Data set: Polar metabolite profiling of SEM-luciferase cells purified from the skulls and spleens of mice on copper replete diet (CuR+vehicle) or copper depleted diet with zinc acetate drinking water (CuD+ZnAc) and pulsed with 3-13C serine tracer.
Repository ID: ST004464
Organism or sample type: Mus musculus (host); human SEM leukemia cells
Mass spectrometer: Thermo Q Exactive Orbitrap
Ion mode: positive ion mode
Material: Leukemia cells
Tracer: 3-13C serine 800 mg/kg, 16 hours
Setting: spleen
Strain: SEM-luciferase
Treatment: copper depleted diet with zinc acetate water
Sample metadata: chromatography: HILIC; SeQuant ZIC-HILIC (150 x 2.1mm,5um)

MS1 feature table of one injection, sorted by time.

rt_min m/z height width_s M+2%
5.76 172.141 6.9e4 17 -
5.76 445.310 6.8e4 19 -
5.76 123.080 6.7e4 9 -
5.76 118.081 6.5e4 22 -
5.76 228.119 6.3e4 9 -
5.76 355.323 5.7e4 9 -
5.78 160.133 4.0e5 30 -
5.78 452.902 1.8e5 16 -
5.78 242.218 1.6e5 19 -
5.78 421.313 9.8e4 14 -
5.78 146.153 9.3e4 12 -
5.78 356.263 7.5e4 14 -
5.78 333.286 7.4e4 15 -
5.78 391.333 6.4e4 8 -
5.78 343.279 6.3e4 10 -
5.80 217.101 8.7e4 30 -
5.80 84.063 8.0e4 15 -
5.80 328.991 8.0e4 31 -
5.80 173.164 6.4e4 10 -
5.82 86.096 8.3e4 12 -
5.82 101.107 5.7e4 8 -
5.84 72.081 4.7e5 52 -
5.84 839.886 9.0e4 10 -
5.84 213.085 5.8e4 12 -
5.86 191.102 5.9e4 12 -
5.87 326.994 6.9e4 9 -
5.89 244.148 6.5e4 10 -
5.91 128.143 3.7e5 16 -
5.91 230.171 6.1e4 12 -
5.91 203.137 5.3e4 6 -
5.93 223.097 3.2e5 30 -
5.93 123.096 2.0e5 24 -
5.93 398.955 2.0e5 17 -
5.93 459.949 1.5e5 41 -
5.93 746.532 8.9e4 19 -
5.93 150.091 8.1e4 10 -
5.93 283.181 7.1e4 7 -
5.93 393.271 7.1e4 22 -
5.95 241.150 2.6e5 34 -
5.95 122.088 1.1e5 10 -
5.95 102.131 9.6e4 7 -
5.95 500.972 8.0e4 8 -
5.95 449.262 8.0e4 15 -
5.95 146.081 7.6e4 13 -
5.95 338.143 7.2e4 21 -
5.95 180.138 4.8e4 10 -
5.97 116.074 1.7e5 19 -
5.97 500.341 1.5e5 13 -
5.97 122.079 1.3e5 8 -
5.97 764.542 8.6e4 9 -
5.97 199.000 7.5e4 8 -
5.99 167.048 1.0e5 14 -
6.01 852.860 4.3e5 24 34
6.01 118.122 3.7e5 16 -
6.01 168.011 1.5e5 10 -
6.01 206.075 1.5e5 19 -
6.01 183.061 1.3e5 22 -
6.01 858.868 1.0e5 13 -
6.01 571.427 7.4e4 17 -
6.01 121.087 7.2e4 7 -
6.03 273.064 4.3e5 14 -
6.03 116.076 9.8e4 14 -
6.05 121.081 6.0e5 27 -
6.05 388.968 2.5e5 10 -
6.05 347.042 2.3e5 10 -
6.05 784.928 1.7e5 10 -
6.05 513.053 1.3e5 14 -
6.05 117.067 1.0e5 17 -
6.05 102.091 9.5e4 72 -
6.05 357.198 8.2e4 37 -
6.05 137.070 6.7e4 7 -
6.05 116.037 6.2e4 9 -
6.07 159.076 1.8e5 13 -
6.09 167.081 5.4e5 23 -
6.09 157.060 4.7e5 15 -
6.09 176.127 2.4e5 15 -
6.09 311.026 2.0e5 16 -
6.09 116.074 2.0e5 21 -
6.09 174.076 1.8e5 15 -
6.09 214.226 1.5e5 23 -
6.09 245.070 1.2e5 13 -
6.09 277.094 1.2e5 10 -
6.09 182.047 1.1e5 8 -
6.09 196.060 9.3e4 23 -
6.09 229.077 8.9e4 5 -
6.09 354.211 8.2e4 35 -
6.09 157.096 7.9e4 17 -
6.09 347.092 7.9e4 9 -
6.11 226.119 4.3e5 18 -
6.11 385.055 3.2e5 14 -
6.11 806.910 2.1e5 9 -
6.11 276.081 1.9e5 14 -
6.11 433.084 1.9e5 15 -
6.11 558.900 1.8e5 12 -
6.11 325.050 1.5e5 12 -
6.11 429.264 1.5e5 15 -
6.11 230.182 1.5e5 17 -
6.11 118.074 1.4e5 22 -
6.11 386.143 1.2e5 13 -
6.13 390.101 3.8e5 15 -
